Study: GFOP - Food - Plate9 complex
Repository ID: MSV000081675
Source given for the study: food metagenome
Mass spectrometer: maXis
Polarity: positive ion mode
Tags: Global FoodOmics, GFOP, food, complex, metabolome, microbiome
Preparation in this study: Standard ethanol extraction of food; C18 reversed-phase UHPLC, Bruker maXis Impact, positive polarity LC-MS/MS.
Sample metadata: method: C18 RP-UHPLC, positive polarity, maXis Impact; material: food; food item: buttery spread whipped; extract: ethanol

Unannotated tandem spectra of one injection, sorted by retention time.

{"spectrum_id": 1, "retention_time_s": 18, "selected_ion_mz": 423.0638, "mz_values": [185.042, 203.053, 365.106, 366.109], "intensity_values": [22, 57, 100, 14]}

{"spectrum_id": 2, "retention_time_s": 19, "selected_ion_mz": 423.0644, "mz_values": [185.042, 203.053, 204.057, 365.105, 366.109], "intensity_values": [21, 61, 4, 100, 11]}

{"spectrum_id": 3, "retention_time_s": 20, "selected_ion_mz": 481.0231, "mz_values": [185.042, 203.053, 365.106, 366.111], "intensity_values": [17, 41, 100, 16]}

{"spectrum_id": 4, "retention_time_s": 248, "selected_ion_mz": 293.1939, "mz_values": [72.082, 138.130, 157.056, 171.070, 175.066, 189.080, 193.074, 193.122, 194.088, 202.125, 207.090, 207.126, 212.096, 220.136, 230.107, 231.109, 234.100, 239.101, 248.117, 249.124, 257.118], "intensity_values": [27, 4, 5, 5, 8, 10, 6, 10, 10, 11, 10, 4, 35, 4, 96, 11, 5, 5, 100, 10, 16]}

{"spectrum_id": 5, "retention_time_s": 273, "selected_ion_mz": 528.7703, "mz_values": [133.087, 161.134, 255.209, 416.352, 457.201, 457.705, 519.762, 520.269, 528.771], "intensity_values": [5, 7, 6, 10, 5, 4, 15, 8, 100]}

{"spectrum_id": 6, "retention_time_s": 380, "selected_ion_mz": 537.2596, "mz_values": [119.086, 120.089, 123.055, 124.057, 129.054, 135.080, 281.132, 415.207], "intensity_values": [86, 15, 100, 7, 5, 36, 6, 9]}

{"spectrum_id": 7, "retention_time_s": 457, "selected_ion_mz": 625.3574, "mz_values": [477.988, 540.008, 622.027, 623.031], "intensity_values": [4, 12, 100, 24]}

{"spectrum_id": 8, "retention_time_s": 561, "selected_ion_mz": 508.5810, "mz_values": [508.343, 508.581], "intensity_values": [4, 100]}

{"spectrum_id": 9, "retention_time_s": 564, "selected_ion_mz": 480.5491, "mz_values": [184.074, 228.270, 480.552], "intensity_values": [3, 3, 100]}

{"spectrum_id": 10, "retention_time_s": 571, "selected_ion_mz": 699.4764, "mz_values": [389.250, 599.502, 601.511, 603.522, 699.477], "intensity_values": [6, 5, 7, 7, 100]}

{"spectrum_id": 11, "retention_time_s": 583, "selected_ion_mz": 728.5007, "mz_values": [184.078, 728.495], "intensity_values": [9, 100]}

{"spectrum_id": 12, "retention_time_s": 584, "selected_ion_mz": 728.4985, "mz_values": [117.093, 184.073, 233.176, 337.110, 621.429, 728.497], "intensity_values": [3, 12, 3, 6, 4, 100]}

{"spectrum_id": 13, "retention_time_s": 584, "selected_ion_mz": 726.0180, "mz_values": [184.073, 337.104, 447.290, 563.381, 723.502], "intensity_values": [51, 100, 41, 51, 43]}

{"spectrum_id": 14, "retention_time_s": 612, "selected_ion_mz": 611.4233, "mz_values": [611.332, 611.422], "intensity_values": [5, 100]}

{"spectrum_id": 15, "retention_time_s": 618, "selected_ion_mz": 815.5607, "mz_values": [184.074, 185.079, 337.101, 505.336, 673.609, 815.560], "intensity_values": [100, 8, 7, 4, 5, 94]}

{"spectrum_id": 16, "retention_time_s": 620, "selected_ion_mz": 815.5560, "mz_values": [157.102, 184.073, 185.077, 389.245, 447.292, 815.563], "intensity_values": [4, 91, 7, 4, 5, 100]}

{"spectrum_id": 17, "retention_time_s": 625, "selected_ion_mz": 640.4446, "mz_values": [115.111, 173.152, 185.140, 638.701, 640.444], "intensity_values": [4, 5, 5, 4, 100]}

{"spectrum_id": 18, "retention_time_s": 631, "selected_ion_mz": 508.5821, "mz_values": [507.328, 508.582], "intensity_values": [4, 100]}

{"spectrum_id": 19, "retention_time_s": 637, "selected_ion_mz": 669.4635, "mz_values": [667.396, 669.466], "intensity_values": [7, 100]}

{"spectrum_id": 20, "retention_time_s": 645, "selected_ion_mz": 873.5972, "mz_values": [117.091, 157.102, 175.135, 184.076, 186.122, 447.295, 505.330, 563.380, 621.419, 679.464, 738.518, 871.631, 871.727, 873.605], "intensity_values": [5, 3, 3, 7, 2, 3, 3, 3, 4, 3, 2, 3, 2, 100]}

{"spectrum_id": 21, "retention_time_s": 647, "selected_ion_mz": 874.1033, "mz_values": [175.132, 184.073, 186.124, 577.523, 621.412, 679.469, 737.505, 796.539, 872.579, 874.105], "intensity_values": [3, 13, 5, 3, 5, 4, 3, 3, 9, 100]}

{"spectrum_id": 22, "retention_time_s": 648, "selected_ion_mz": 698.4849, "mz_values": [698.487], "intensity_values": [100]}

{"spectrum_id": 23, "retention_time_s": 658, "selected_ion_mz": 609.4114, "mz_values": [282.328, 310.306, 389.256, 563.377, 607.414, 609.410], "intensity_values": [7, 7, 6, 6, 7, 100]}

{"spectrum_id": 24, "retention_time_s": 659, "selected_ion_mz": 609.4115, "mz_values": [282.317, 389.242, 563.378, 607.423, 609.411], "intensity_values": [8, 4, 4, 5, 100]}

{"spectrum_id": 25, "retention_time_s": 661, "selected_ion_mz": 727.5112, "mz_values": [685.439, 727.505], "intensity_values": [5, 100]}

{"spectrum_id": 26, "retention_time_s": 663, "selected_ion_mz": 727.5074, "mz_values": [173.154, 685.431, 686.425, 727.506], "intensity_values": [7, 5, 5, 100]}

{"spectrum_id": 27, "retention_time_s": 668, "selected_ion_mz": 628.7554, "mz_values": [157.104, 505.336, 563.392, 628.760], "intensity_values": [4, 4, 6, 100]}

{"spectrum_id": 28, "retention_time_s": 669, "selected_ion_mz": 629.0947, "mz_values": [371.250, 409.264, 438.287, 629.094], "intensity_values": [3, 4, 4, 100]}

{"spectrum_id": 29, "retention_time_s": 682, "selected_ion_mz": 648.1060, "mz_values": [264.271, 282.271, 438.298, 467.317, 648.105], "intensity_values": [13, 5, 5, 8, 100]}

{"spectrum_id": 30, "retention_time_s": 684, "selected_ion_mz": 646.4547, "mz_values": [264.266, 351.727, 409.268, 438.791, 505.336, 621.419], "intensity_values": [100, 73, 97, 68, 100, 93]}
